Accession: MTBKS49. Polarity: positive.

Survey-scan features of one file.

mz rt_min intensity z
810.542 15.58 7.0e2 1
599.423 15.58 4.6e2 -
789.472 15.58 2.2e2 -
831.477 15.59 2.8e2 1
615.500 15.61 4.9e2 -
828.501 15.61 2.3e2 -
827.500 15.62 4.3e2 1
822.546 15.62 2.2e2 -
794.580 15.63 4.1e2 1
801.504 15.64 2.1e2 -
799.538 15.65 6.8e2 1
616.500 15.66 1.8e2 -
803.498 15.67 5.4e2 -
804.511 15.67 3.0e2 1
819.474 15.67 1.8e2 1
669.293 15.68 2.2e3 1
668.289 15.68 5.1e2 -
798.543 15.68 3.4e2 -
637.269 15.74 1.4e3 1
811.503 15.76 4.2e2 -
787.502 15.76 3.0e2 1
812.519 15.76 2.6e2 -
293.246 15.76 2.4e2 1
585.454 15.76 2.3e2 1
806.535 15.76 1.6e2 1
780.526 15.77 1.7e2 -
627.465 15.80 2.3e2 1
803.466 15.81 2.9e2 -
609.454 15.81 2.8e2 1
789.517 15.81 1.7e2 1
829.512 15.82 2.0e3 1
845.489 15.82 6.1e2 1
529.390 15.82 3.7e2 1
798.505 15.82 2.6e2 1
743.442 15.82 2.2e2 1
758.455 15.82 1.8e2 -
824.557 15.83 1.9e3 1
771.509 15.83 2.3e2 1
852.588 15.83 1.9e2 1
763.445 15.85 1.8e2 -
756.557 15.86 5.4e2 1
827.506 15.86 5.0e2 1
639.286 15.88 2.6e2 1
822.544 15.88 2.1e2 1
785.487 15.89 3.8e2 1
801.465 15.89 1.6e2 1
803.477 15.89 1.5e2 -
583.436 15.90 2.1e2 1
716.565 15.90 1.6e2 -
782.562 15.91 2.2e2 -
284.294 15.92 3.5e2 1
829.498 15.92 3.5e2 -
808.562 15.92 2.2e2 1
669.260 15.92 2.0e2 1
787.477 15.93 2.0e2 -
611.470 15.94 1.2e3 1
813.521 15.94 9.7e2 1
637.273 15.94 4.8e2 1
773.527 15.94 3.9e2 1
600.419 15.96 2.5e2 -
953.569 15.96 1.8e2 -
617.425 15.97 3.4e2 1
181.122 15.97 2.2e2 1
601.435 15.97 2.0e2 1
317.209 15.97 1.6e2 1
623.288 15.97 1.9e3 1
599.413 15.97 1.7e2 -
615.417 15.97 1.5e2 -
937.595 15.98 7.8e2 1
591.500 15.98 4.7e2 1
932.639 15.99 5.3e2 1
310.309 16.00 7.0e2 1
622.281 16.00 4.6e2 -
817.513 16.00 4.6e2 1
149.932 16.02 3.1e2 -
789.520 16.03 2.2e2 1
811.503 16.04 1.1e3 -
609.454 16.04 8.1e2 1
806.545 16.04 3.1e2 1
827.484 16.04 2.8e2 1
785.460 16.04 1.6e2 1
627.466 16.05 2.5e2 1
147.932 16.11 3.2e2 -
859.502 16.12 1.7e2 1
781.561 16.13 1.7e2 -
843.529 16.13 8.5e2 1
838.574 16.13 6.4e2 1
336.325 16.14 1.6e2 1
780.558 16.18 3.5e2 -
101.070 16.20 5.2e2 -
630.288 16.25 1.7e2 1
1235.565 16.27 2.5e2 1
654.283 16.28 1.9e2 -
1229.578 16.28 1.9e2 1
689.288 16.29 4.8e2 -
612.556 16.29 1.8e2 -
609.870 16.30 4.9e3 -
610.760 16.30 4.7e3 2
608.187 16.30 3.4e3 -
612.267 16.30 2.4e3 -
